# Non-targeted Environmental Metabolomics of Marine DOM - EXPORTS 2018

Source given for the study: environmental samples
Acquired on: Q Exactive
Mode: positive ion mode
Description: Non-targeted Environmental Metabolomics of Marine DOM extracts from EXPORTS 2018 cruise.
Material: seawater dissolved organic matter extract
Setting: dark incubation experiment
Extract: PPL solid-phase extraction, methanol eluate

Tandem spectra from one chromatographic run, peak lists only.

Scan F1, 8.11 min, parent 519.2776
519.2745/100.0%
502.1021/1.1%
461.2723/28.3%
447.2955/12.7%
418.9955/1.6%
375.1962/0.7%
317.1543/1.2%
163.0753/0.7%
133.1006/0.9%
121.1007/0.7%
119.0849/1.0%
109.0641/0.9%
95.0853/0.7%
95.0489/0.7%

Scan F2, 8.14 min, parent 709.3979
709.4039/100.0%
651.3908/3.6%
637.3770/34.6%
579.3719/15.8%
419.2251/0.8%
137.0583/0.7%

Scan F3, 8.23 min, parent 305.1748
305.1723/100.0%
287.1640/30.2%
269.1533/12.1%
259.1692/19.6%
245.1535/15.2%
241.1580/12.4%
185.1320/10.0%
171.1171/10.5%
161.0963/10.2%
159.1171/11.7%
157.1012/13.1%
145.1013/11.2%
119.0855/12.5%
107.0856/13.4%

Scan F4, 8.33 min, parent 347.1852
347.1833/100.0%
329.1741/21.2%
311.1637/8.3%
301.1798/9.9%
287.1645/7.3%
283.1690/10.2%
269.1534/7.8%
171.1166/6.4%
157.1014/6.9%
145.1011/6.2%
133.1014/5.8%
121.1013/7.4%
95.0856/7.7%
81.0700/5.9%

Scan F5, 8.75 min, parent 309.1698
309.1677/90.6%
291.1951/29.5%
291.1594/37.8%
273.1487/72.3%
263.1650/33.4%
245.1539/100.0%
231.1385/32.8%
207.1017/31.8%
191.1433/26.8%
149.0961/27.7%
123.0807/32.2%
121.1013/35.6%
107.0855/29.0%
97.0649/43.6%

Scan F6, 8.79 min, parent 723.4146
723.4198/100.0%
665.4062/4.6%
651.3933/34.4%
593.3870/14.6%
535.8592/1.0%
398.2002/1.0%
272.8507/0.9%
271.1108/1.3%
137.0579/1.3%
123.0807/1.1%
107.8953/0.9%
83.0490/0.9%

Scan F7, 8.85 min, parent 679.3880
679.3920/100.0%
621.3868/5.0%
607.3664/32.2%
549.3618/13.1%
535.3480/2.2%
517.9855/1.1%
473.3188/1.1%
353.7509/1.2%
197.0791/1.2%
156.8294/1.0%
153.0923/1.1%
145.1022/1.2%
123.0417/1.7%
101.8499/1.0%

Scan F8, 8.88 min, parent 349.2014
349.1988/100.0%
331.1902/49.7%
313.1797/34.8%
303.1952/21.8%
285.1848/40.5%
275.1642/32.9%
257.1537/72.1%
229.1227/24.7%
221.1173/31.7%
219.1019/41.1%
211.1483/28.0%
203.1067/32.2%
193.0859/31.9%
173.0960/21.8%

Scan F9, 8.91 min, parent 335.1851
335.1832/100.0%
317.1741/24.1%
303.1584/12.6%
289.1798/14.5%
275.1638/12.3%
271.1693/16.7%
257.1537/18.5%
173.1326/11.8%
159.1172/12.2%
121.1011/13.0%
119.0854/12.1%
109.1012/13.8%
107.0854/13.3%
95.0857/13.7%

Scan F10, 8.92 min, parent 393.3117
393.3073/100.0%
375.3004/72.0%
266.2475/51.1%
171.1170/13.2%
159.1168/16.0%
133.1014/17.9%
123.0807/12.7%
119.0856/15.6%
109.1011/20.5%
109.0650/15.1%
107.0855/19.4%
95.0856/17.0%
93.0701/12.9%
81.0699/17.1%

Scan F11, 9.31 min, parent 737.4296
737.4326/100.0%
727.7103/0.9%
712.5234/1.0%
679.4254/3.5%
665.4084/29.1%
607.4041/14.3%
593.3877/0.9%
589.3869/0.9%
454.6965/0.9%
375.2017/1.2%
159.9068/0.7%
159.1176/0.7%
123.0419/1.6%
97.0654/0.8%

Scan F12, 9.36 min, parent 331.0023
313.1794/7.2%
285.1852/3.7%
271.1692/2.6%
176.9893/11.9%
174.9921/6.1%
171.1172/2.1%
157.1015/2.3%
133.1014/2.4%
119.0855/2.1%
116.9946/2.3%
109.1011/2.4%
107.0856/2.2%
100.9886/2.5%
98.9842/100.0%

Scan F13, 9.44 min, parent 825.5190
825.5100/100.0%
753.4885/40.1%
747.9256/2.1%
400.2456/1.6%
399.2441/8.3%
398.2422/17.8%
376.2615/3.6%
191.0914/1.2%

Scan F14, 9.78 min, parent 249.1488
231.1383/100.0%
203.1432/23.1%
189.1272/32.8%
179.0707/33.4%
175.1121/26.4%
161.0963/19.8%
147.1169/20.5%
135.0803/18.7%
133.1012/25.7%
121.1013/31.1%
119.0855/25.1%
107.0856/19.9%
95.0855/24.1%
85.0650/63.2%

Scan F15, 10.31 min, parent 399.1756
358.1506/56.7%
357.1466/6.2%
355.2250/3.1%
331.1882/100.0%
133.1007/2.2%
123.0805/3.0%
123.0416/4.6%
121.1008/2.1%
109.1013/3.4%
95.0855/2.5%
93.0700/2.6%
90.9767/39.4%

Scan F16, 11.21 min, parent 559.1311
559.1319/100.0%
358.0669/2.7%
295.1525/2.7%
237.1094/4.3%
235.1300/3.2%
223.0931/3.1%
209.0783/4.1%
197.0777/4.7%
195.0982/4.7%
193.0833/2.6%
181.0827/7.6%
179.0677/3.4%
137.0566/4.1%
123.0416/15.3%

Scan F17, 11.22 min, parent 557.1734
358.0699/32.1%
357.0670/15.0%
295.1515/21.4%
237.1098/41.7%
225.0430/16.7%
223.0937/16.5%
197.0781/25.7%
195.0996/27.9%
193.0838/13.8%
181.0836/27.6%
179.0674/18.3%
137.0573/32.5%
123.0416/100.0%
91.0574/26.4%

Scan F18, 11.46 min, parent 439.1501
371.1630/100.0%
267.1205/6.8%
251.1254/3.3%
251.0892/2.6%
237.1096/6.2%
223.0940/2.3%
209.0788/5.6%
195.0990/2.7%
193.0838/5.6%
181.0834/2.9%
179.0678/3.5%
177.0885/2.2%
137.0571/3.5%
123.0417/10.9%

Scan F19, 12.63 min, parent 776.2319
429.0888/27.8%
373.0803/14.8%
371.1015/33.8%
359.0286/66.2%
355.0702/100.0%
303.0210/9.9%
299.0619/94.6%
285.0098/63.2%
281.0510/12.6%
268.9790/12.7%
225.0430/24.8%
223.0638/33.5%
167.0556/31.2%
91.0574/73.9%

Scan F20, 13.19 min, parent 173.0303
173.0302/4.0%
150.0143/100.0%
149.9405/13.8%
145.0353/2.0%
132.0036/19.0%
131.9298/4.3%
122.0193/65.3%
99.0033/11.8%
97.0077/2.6%
90.9033/5.2%

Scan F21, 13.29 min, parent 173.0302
173.0302/3.3%
150.0142/100.0%
149.9405/18.3%
132.0036/18.6%
131.9297/4.9%
122.0192/63.0%
99.0033/10.4%
97.0077/2.5%
90.9033/6.7%

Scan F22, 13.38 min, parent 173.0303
173.0300/2.5%
167.9509/2.4%
150.0142/100.0%
149.9404/28.8%
132.0036/17.4%
131.9298/8.8%
122.0192/60.5%
99.0033/11.3%
97.0076/2.4%
90.9033/10.3%
